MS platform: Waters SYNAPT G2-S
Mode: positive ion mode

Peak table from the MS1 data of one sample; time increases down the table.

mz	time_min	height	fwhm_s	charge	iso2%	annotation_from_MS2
235.119	1.10	6.1e3	13	-	-
147.044	1.10	4.1e3	23	-	-
101.060	1.10	4.0e3	21	-	-
258.060	1.10	2.6e3	23	-	-
360.030	1.10	2.4e3	23	-	-
212.054	1.10	2.2e3	23	-	-
224.066	1.10	1.8e3	16	-	-
227.139	1.10	1.7e3	20	-	-
240.050	1.10	1.6e3	23	-	-
154.061	1.10	1.6e3	20	-	-
213.036	1.10	1.5e3	12	-	-
275.124	1.10	1.2e3	16	-	-
367.149	1.18	3.3e4	16	1	3
262.038	1.18	1.1e4	25	-	-
216.033	1.18	9.0e3	13	-	-
112.051	1.18	3.9e3	21	-	-
217.118	1.18	3.8e3	13	-	-
247.107	1.18	3.7e3	21	-	-
274.103	1.18	3.6e3	13	-	-
389.131	1.18	3.6e3	16	1	-
231.084	1.18	3.4e3	25	-	-
204.064	1.18	3.1e3	25	-	-
195.110	1.18	2.9e3	16	-	-
199.108	1.18	2.8e3	20	-	-
306.002	1.18	2.3e3	21	-	-
288.118	1.18	2.0e3	13	-	-
172.097	1.18	1.8e3	21	-	-
270.108	1.18	1.7e3	25	-	-
303.069	1.18	1.7e3	16	-	-
349.139	1.18	1.7e3	16	-	-
194.043	1.18	1.6e3	16	-	-
198.075	1.18	1.5e3	25	-	-
310.100	1.18	1.5e3	16	-	-
230.081	1.18	1.5e3	21	-	-
175.108	1.18	1.3e3	35	-	-
354.128	1.18	1.2e3	21	-	-
239.100	1.23	1.7e4	13	-	-
245.160	1.23	6.0e3	16	-	-
121.065	1.23	3.8e3	16	-	-
171.088	1.23	3.3e3	35	-	-
168.029	1.23	3.0e3	20	-	-
236.016	1.23	2.6e3	16	1	-
185.067	1.23	2.5e3	25	-	-
353.084	1.23	2.2e3	23	-	-
157.097	1.23	2.1e3	16	-	-
112.076	1.23	2.0e3	16	-	-
171.113	1.23	2.0e3	25	-	-
158.081	1.23	1.8e3	16	-	-
142.123	1.23	1.5e3	36	-	-
230.139	1.23	1.4e3	12	-	-
241.154	1.31	3.5e4	33	1	2
247.128	1.31	1.3e4	15	1	-
170.093	1.31	1.1e4	20	-	-
118.086	1.31	6.3e3	25	1	-
154.050	1.31	5.6e3	20	-	-
268.103	1.31	5.4e3	15	-	-
136.062	1.31	5.0e3	15	-	-
300.107	1.31	4.5e3	15	-	-
269.110	1.31	3.0e3	28	-	-
230.102	1.31	1.9e3	23	-	-
325.052	1.31	1.8e3	20	-	-
181.097	1.31	1.8e3	25	-	-
136.931	1.31	1.5e3	33	-	-
185.092	1.31	1.4e3	15	-	-
184.096	1.31	1.4e3	15	-	-
174.124	1.37	1.6e5	20	1	-
153.066	1.37	1.1e5	16	1	-
136.040	1.37	1.6e4	16	-	-
330.059	1.37	7.2e3	16	-	-
367.063	1.37	4.0e3	16	1	10
104.071	1.37	3.6e3	16	-	-
137.060	1.37	3.2e3	25	-	-
143.082	1.37	3.0e3	25	-	-
110.060	1.37	2.1e3	16	-	-
226.154	1.37	1.9e3	16	-	-
108.045	1.37	1.8e3	25	-	-
217.017	1.37	1.7e3	16	-	-
185.042	1.37	1.3e3	37	-	-
176.069	1.37	1.1e3	16	-	-
173.078	1.43	2.0e4	15	-	-
144.066	1.43	1.6e4	15	-	-
168.062	1.43	7.0e3	23	-	-
129.055	1.43	1.5e3	20	-	-
210.075	1.43	1.4e3	15	-	-
343.062	1.51	3.0e4	16	-	-
276.143	1.51	2.3e4	16	1	-
182.067	1.51	1.4e4	16	-	-
239.100	1.51	1.4e4	16	-	-
257.113	1.51	1.4e4	13	-	-	C11H17N2O5+
145.049	1.51	6.6e3	13	-	-
166.049	1.51	4.2e3	20	-	-
167.031	1.51	3.4e3	16	-	-
112.076	1.51	3.2e3	16	-	-
365.044	1.51	3.1e3	12	-	-
253.115	1.51	2.5e3	16	-	-
187.058	1.51	2.4e3	20	-	-
279.093	1.51	2.1e3	163	-	-
359.036	1.51	2.1e3	12	-	-
148.039	1.51	1.9e3	28	-	-
217.118	1.51	1.8e3	20	-	-
203.081	1.56	4.2e4	13	1	-	C11H11N2O2+
260.149	1.56	3.2e4	16	-	-
221.092	1.56	2.0e4	13	1	-	C11H13N2O3+
175.086	1.56	1.9e4	16	-	-
130.065	1.56	1.0e4	13	-	-
157.076	1.56	9.2e3	21	-	-
407.114	1.56	7.3e3	13	-	-
158.060	1.56	7.2e3	16	-	-
132.045	1.56	3.6e3	16	-	-
205.053	1.56	3.0e3	13	-	-
159.065	1.56	2.9e3	16	-	-
341.047	1.56	2.3e3	16	-	-
122.024	1.56	2.1e3	13	-	-
251.136	1.56	1.8e3	13	-	-
212.102	1.56	1.4e3	13	-	-
286.128	1.64	3.5e4	20	-	-
183.051	1.64	2.1e4	12	-	-
154.050	1.64	8.9e3	17	-	-
252.072	1.64	8.3e3	25	-	-
125.023	1.64	6.4e3	17	-	-
137.045	1.64	3.8e3	40	-	-
143.034	1.64	2.3e3	28	-	-
379.085	1.64	1.8e3	20	-	-
167.056	1.70	6.8e4	13	-	-
262.164	1.70	6.6e4	17	-	-
311.080	1.70	1.1e4	204	-	-
194.103	1.70	1.1e4	13	-	-
245.096	1.70	9.0e3	24	-	-
275.109	1.70	7.3e3	20	-	-
256.117	1.70	7.2e3	12	-	-
226.118	1.70	7.0e3	12	-	-
152.032	1.70	6.3e3	17	-	-
110.035	1.70	3.5e3	17	-	-
151.075	1.70	3.3e3	25	-	-
172.097	1.70	3.0e3	42	-	-
187.108	1.70	2.8e3	74	-	-
240.085	1.70	2.6e3	17	-	-
222.074	1.70	2.0e3	28	-	-
244.061	1.70	2.0e3	20	-	-
201.074	1.70	1.7e3	29	-	-
165.066	1.70	1.7e3	17	-	-
150.092	1.70	1.6e3	37	-	-
220.061	1.70	1.3e3	17	-	-
120.081	1.78	8.3e4	20	1	-	C8H10N+
231.084	1.78	6.0e4	12	-	-
118.087	1.78	2.0e4	15	-	-
166.086	1.78	1.4e4	24	-	-
130.050	1.78	1.1e4	24	-	-
182.080	1.78	1.1e4	20	-	-
136.062	1.78	9.4e3	20	-	-
103.054	1.78	8.4e3	25	-	-
217.104	1.78	6.6e3	17	-	-
288.143	1.78	6.4e3	12	-	-
184.097	1.78	6.2e3	17	-	-
211.108	1.78	6.1e3	29	-	-
195.111	1.78	6.1e3	20	-	-
127.039	1.78	5.3e3	15	-	-
169.097	1.78	4.7e3	20	-	-
192.065	1.78	4.7e3	15	-	-
230.081	1.78	4.3e3	20	-	-
325.052	1.78	3.9e3	24	-	-
267.077	1.78	3.2e3	29	-	-
156.078	1.78	3.0e3	24	-	-
295.087	1.78	2.9e3	17	-	-
182.045	1.78	2.8e3	24	-	-
150.055	1.78	2.3e3	24	-	-
138.092	1.78	2.0e3	33	-	-
183.065	1.78	2.0e3	33	-	-
131.050	1.78	1.6e3	37	-	-
140.071	1.78	1.6e3	25	-	-
162.022	1.78	1.5e3	42	-	-
319.066	1.78	1.4e3	17	-	-
366.176	1.78	1.2e3	24	-	-
180.088	1.84	2.8e5	12	-	-
290.159	1.84	2.3e5	12	1	-
181.072	1.84	1.2e5	17	-	-
227.102	1.84	1.8e4	12	-	-
129.055	1.84	1.4e4	12	-	-
401.140	1.84	1.3e4	12	-	-
116.071	1.84	1.0e4	17	-	-
100.076	1.84	8.5e3	21	-	-
153.055	1.84	6.2e3	29	-	-
107.049	1.84	6.0e3	17	-	-
213.075	1.84	5.7e3	20	-	-
375.222	1.84	5.6e3	12	-	-
135.044	1.84	5.2e3	24	-	-
209.092	1.84	4.7e3	15	-	-
170.080	1.84	4.0e3	12	-	-
165.055	1.84	3.5e3	16	-	-
152.071	1.84	2.6e3	42	-	-
197.042	1.84	1.9e3	20	-	-
200.128	1.84	1.9e3	26	-	-
234.078	1.84	1.7e3	21	-	-
126.055	1.84	1.7e3	15	-	-
223.108	1.84	1.6e3	33	-	-
124.076	1.84	1.4e3	24	-	-
301.117	1.84	1.4e3	24	-	-
110.071	1.84	1.2e3	12	-	-
247.128	1.90	1.0e5	16	-	-
126.092	1.90	8.3e4	24	-	-
